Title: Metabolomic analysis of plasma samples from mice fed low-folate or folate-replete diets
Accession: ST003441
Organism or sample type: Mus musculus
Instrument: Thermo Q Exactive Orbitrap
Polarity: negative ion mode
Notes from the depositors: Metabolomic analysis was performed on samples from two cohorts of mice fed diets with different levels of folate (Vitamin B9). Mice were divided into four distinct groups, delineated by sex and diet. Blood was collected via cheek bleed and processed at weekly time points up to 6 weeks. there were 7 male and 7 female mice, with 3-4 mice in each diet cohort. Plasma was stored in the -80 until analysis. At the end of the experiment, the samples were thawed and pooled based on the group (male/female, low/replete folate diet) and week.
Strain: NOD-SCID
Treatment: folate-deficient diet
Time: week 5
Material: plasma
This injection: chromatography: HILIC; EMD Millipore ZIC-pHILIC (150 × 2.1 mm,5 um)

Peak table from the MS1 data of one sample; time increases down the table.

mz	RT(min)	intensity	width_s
199.038	6.83	3.4e5	13
345.013	6.83	3.2e5	16
387.078	6.83	2.8e5	10
290.094	6.83	2.8e5	10
125.991	6.83	2.5e5	13
130.051	6.83	1.3e5	16
201.035	6.83	1.1e5	12
297.047	6.83	1.1e5	18
455.159	6.83	9.0e4	8
203.054	6.83	8.1e4	14
353.127	6.83	8.0e4	10
94.983	6.83	7.8e4	8
386.081	6.83	7.0e4	14
266.039	6.83	6.7e4	14
186.018	6.83	6.4e4	36
201.018	6.83	6.3e4	15
445.016	6.83	6.2e4	13
365.137	6.83	5.7e4	16
112.041	6.83	5.7e4	40
202.120	6.83	4.6e4	6
144.997	6.83	4.4e4	15
325.103	6.83	4.2e4	12
262.987	6.83	4.1e4	10
778.237	6.83	3.6e4	7
173.057	6.85	4.0e5	15
125.900	6.85	2.6e5	28
131.035	6.85	2.4e5	16
225.036	6.85	1.8e5	18
334.120	6.85	1.4e5	12
223.083	6.85	1.1e5	14
199.098	6.85	9.0e4	25
163.117	6.85	8.4e4	15
203.068	6.85	8.3e4	14
671.469	6.85	6.8e4	85
207.069	6.85	6.7e4	14
404.124	6.85	6.1e4	11
163.050	6.85	6.0e4	13
336.080	6.85	5.7e4	14
311.043	6.85	5.2e4	10
241.010	6.85	5.0e4	15
305.019	6.85	4.9e4	9
784.591	6.85	4.8e4	35
404.980	6.85	4.4e4	15
245.984	6.85	4.3e4	10
261.079	6.85	4.1e4	6
219.019	6.85	3.9e4	10
163.056	6.87	3.4e5	14
124.987	6.87	2.3e5	13
143.035	6.87	1.6e5	18
122.976	6.87	1.4e5	20
374.150	6.87	1.1e5	14
234.935	6.87	9.9e4	15
246.067	6.87	9.1e4	9
229.034	6.87	7.7e4	9
163.006	6.87	6.2e4	13
256.095	6.87	6.0e4	15
189.058	6.87	4.6e4	9
269.104	6.87	4.5e4	69
317.020	6.87	3.8e4	18
193.036	6.87	3.7e4	18
125.007	6.87	3.7e4	6
167.054	6.87	3.6e4	69
93.046	6.89	3.8e5	14
167.035	6.89	1.5e5	14
158.083	6.89	1.2e5	16
103.999	6.89	8.4e4	61
264.088	6.89	7.6e4	18
299.991	6.89	7.2e4	19
225.969	6.89	7.1e4	11
203.042	6.89	4.8e4	16
794.561	6.89	3.9e4	100
700.505	6.89	3.5e4	31
369.062	6.91	3.0e5	11
172.008	6.91	9.1e4	14
112.052	6.91	5.7e4	64
257.115	6.91	5.5e4	15
159.018	6.91	4.6e4	9
179.002	6.91	4.4e4	12
224.028	6.91	3.5e4	8
174.017	6.91	3.5e4	12
216.100	6.93	3.9e5	16
278.125	6.93	3.0e5	16
236.933	6.93	6.3e4	18
376.935	6.93	4.8e4	21
177.093	6.93	3.9e4	42
185.023	6.95	4.9e4	16
153.031	6.97	4.9e5	16
868.268	6.97	8.7e4	11
186.115	6.97	3.6e4	28
265.045	6.99	1.6e5	13
173.093	6.99	1.1e5	15
371.067	6.99	4.1e4	33
230.104	7.01	3.3e5	18
183.042	7.01	4.4e4	16
155.047	7.03	3.6e5	13
161.010	7.03	1.2e5	15
102.056	7.03	9.5e4	18
285.800	7.03	4.7e4	111
376.072	7.05	3.8e4	12
122.033	7.05	3.7e4	38
